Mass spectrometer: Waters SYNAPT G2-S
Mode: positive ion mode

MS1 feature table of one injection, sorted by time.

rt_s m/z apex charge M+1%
836 133.100 2.4e2 - -
837 105.033 4.2e2 - -
837 282.052 3.1e2 - -
838 355.068 3.7e2 - -
838 503.104 3.5e2 1 49
839 170.099 4.1e2 - -
839 77.039 3.1e2 - -
839 117.069 2.6e2 - -
839 163.076 2.4e2 - -
839 159.116 3.8e2 - -
839 199.181 3.0e2 - -
839 178.130 2.5e2 - -
839 122.061 4.2e2 - -
839 133.065 4.4e2 - -
839 235.170 3.2e2 - -
840 91.055 3.1e2 - -
840 203.141 3.3e2 - -
840 519.136 3.1e2 - -
840 235.167 2.9e2 - -
841 187.126 3.9e2 - -
841 179.065 2.7e2 - -
841 235.169 2.7e2 - -
841 280.096 2.4e2 - -
842 220.177 3.0e2 - -
842 133.066 2.8e2 - -
842 223.062 2.6e2 - -
843 355.068 4.1e2 - -
843 159.118 3.5e2 - -
843 179.063 2.5e2 - -
843 117.070 3.6e2 - -
844 235.168 4.0e2 - -
844 133.064 2.8e2 - -
844 391.283 3.3e2 - -
845 503.107 4.3e2 - -
846 163.074 3.0e2 - -
846 504.105 2.7e2 - -
847 159.118 4.0e2 - -
848 105.069 3.5e2 - -
848 187.125 3.4e2 - -
848 174.127 3.2e2 - -
848 220.112 2.5e2 - -
848 503.099 3.4e2 - -
848 280.096 3.4e2 - -
848 119.085 3.0e2 - -
848 115.054 2.5e2 - -
849 121.064 3.3e2 - -
849 178.129 2.8e2 - -
849 199.180 2.6e2 - -
849 179.062 3.7e2 1 22
850 162.099 3.1e2 - -
850 355.067 3.0e2 - -
850 503.107 3.4e2 - -
851 174.126 2.6e2 - -
851 172.152 2.4e2 - -
851 179.064 3.3e2 - -
851 163.076 3.7e2 - -
851 235.168 3.2e2 - -
851 119.085 2.5e2 - -
852 253.195 2.6e2 - -
852 187.126 2.6e2 - -
852 130.031 2.5e2 - -
852 117.069 2.6e2 - -
852 122.059 3.8e2 - -
853 105.033 4.1e2 - -
853 223.067 2.4e2 - -
853 159.117 4.2e2 - -
853 429.083 2.6e2 - -
854 119.086 3.7e2 - -
854 91.055 3.4e2 - -
855 355.068 3.7e2 1 37
855 131.085 2.5e2 - -
855 178.130 3.0e2 - -
856 235.169 3.2e2 - -
856 133.065 2.8e2 - -
857 187.126 2.8e2 - -
857 105.034 4.4e2 - -
857 125.057 2.5e2 - -
857 221.153 2.5e2 - -
857 280.099 3.2e2 - -
857 131.083 2.6e2 - -
859 503.105 3.3e2 - -
859 105.045 2.8e2 - -
859 280.094 2.8e2 - -
859 179.063 2.6e2 - -
860 159.116 3.2e2 - -
860 429.087 3.0e2 - -
860 105.070 2.8e2 - -
860 105.034 2.6e2 - -
861 119.087 2.9e2 - -
861 199.179 3.2e2 - -
862 235.168 2.6e2 - -
862 104.050 2.5e2 - -
862 121.029 2.5e2 - -
862 203.178 2.5e2 - -
863 133.064 2.7e2 - -
863 159.116 3.7e2 - -
864 179.062 3.1e2 - -
864 429.086 2.9e2 1 39
864 280.097 3.5e2 - -
864 130.030 3.0e2 - -
864 134.061 2.5e2 - -
865 280.096 3.1e2 - -
865 220.111 2.5e2 - -
865 199.181 3.3e2 - -
865 235.169 3.4e2 - -
865 145.101 2.9e2 - -
866 355.068 4.3e2 - -
866 503.103 3.7e2 - -
866 117.069 2.7e2 - -
866 133.066 2.6e2 - -
867 169.089 2.9e2 - -
867 172.152 2.4e2 - -
867 122.060 3.1e2 - -
868 187.125 3.0e2 1 19
868 503.109 2.4e2 - -
869 123.044 2.5e2 - -
869 282.051 2.5e2 - -
869 145.100 2.4e2 - -
869 133.065 3.1e2 - -
871 122.060 3.3e2 - -
871 163.075 2.4e2 - -
871 119.085 2.5e2 - -
871 171.099 2.5e2 - -
872 280.095 3.4e2 - -
872 163.076 2.6e2 - -
873 503.105 3.4e2 - -
873 122.060 4.4e2 - -
873 235.167 2.8e2 - -
873 143.087 2.4e2 - -
874 199.180 3.5e2 - -
874 179.064 3.1e2 - -
874 205.158 3.0e2 - -
874 429.087 3.4e2 - -
874 207.033 2.7e2 - -
875 282.047 3.2e2 - -
875 105.070 2.4e2 - -
876 133.065 2.6e2 - -
876 235.168 3.9e2 - -
876 174.127 2.7e2 - -
877 121.065 3.2e2 - -
877 162.100 2.7e2 - -
877 187.126 3.0e2 - -
877 179.064 2.8e2 - -
878 105.070 2.5e2 - -
878 145.100 2.9e2 - -
878 163.076 2.9e2 - -
878 105.034 4.3e2 - -
878 251.122 2.6e2 - -
878 133.065 3.3e2 - -
878 159.115 3.3e2 - -
878 125.059 2.8e2 - -
878 429.086 2.4e2 - -
880 355.072 3.8e2 - -
880 199.180 4.1e2 - -
881 119.085 3.7e2 - -
881 117.070 3.2e2 - -
881 356.070 3.1e2 - -
881 91.055 2.6e2 - -
881 281.047 4.1e2 - -
881 280.099 3.2e2 - -
881 355.072 3.2e2 - -
881 181.123 2.5e2 - -
882 159.118 3.9e2 - -
883 163.074 2.6e2 - -
883 280.095 3.6e2 - -
883 121.065 2.6e2 - -
884 223.063 3.2e2 - -
884 152.064 2.5e2 - -
884 178.132 2.4e2 - -
885 203.179 2.7e2 - -
885 199.180 3.6e2 - -
885 187.126 3.2e2 - -
886 133.100 2.6e2 - -
886 179.065 2.7e2 - -
886 133.064 3.5e2 - -
886 235.168 2.6e2 - -
887 219.176 4.2e2 - -
888 133.066 2.6e2 - -
888 119.087 4.0e2 - -
888 280.093 3.9e2 - -
889 503.104 2.6e2 - -
889 174.127 2.8e2 - -
889 159.117 4.3e2 - -
889 119.086 3.2e2 - -
890 179.065 2.5e2 - -
890 280.096 2.6e2 - -
890 503.102 3.4e2 - -
891 131.087 2.5e2 - -
891 355.067 3.0e2 - -
891 174.128 2.7e2 - -
891 280.095 2.9e2 - -
892 121.064 2.8e2 - -
892 163.075 3.0e2 - -
892 105.034 2.8e2 - -
892 133.065 2.7e2 - -
893 187.125 2.8e2 - -
893 135.117 2.4e2 - -
893 117.070 3.1e2 - -
893 355.069 3.2e2 - -
893 199.181 3.6e2 - -
893 163.074 3.5e2 - -
893 219.178 3.2e2 - -
894 159.114 3.5e2 - -
894 121.064 2.7e2 - -
894 159.117 2.4e2 - -
896 503.104 3.2e2 - -
896 179.063 2.9e2 - -
896 280.095 3.3e2 - -
897 139.038 2.5e2 - -
898 91.054 2.7e2 - -
898 504.104 2.5e2 - -
898 503.100 2.6e2 - -
898 143.086 2.4e2 - -
898 77.038 2.7e2 - -
899 281.048 3.9e2 - -
899 179.062 2.9e2 - -
899 235.168 2.9e2 - -
899 136.075 2.5e2 - -
899 282.220 2.6e2 - -
900 131.084 2.6e2 - -
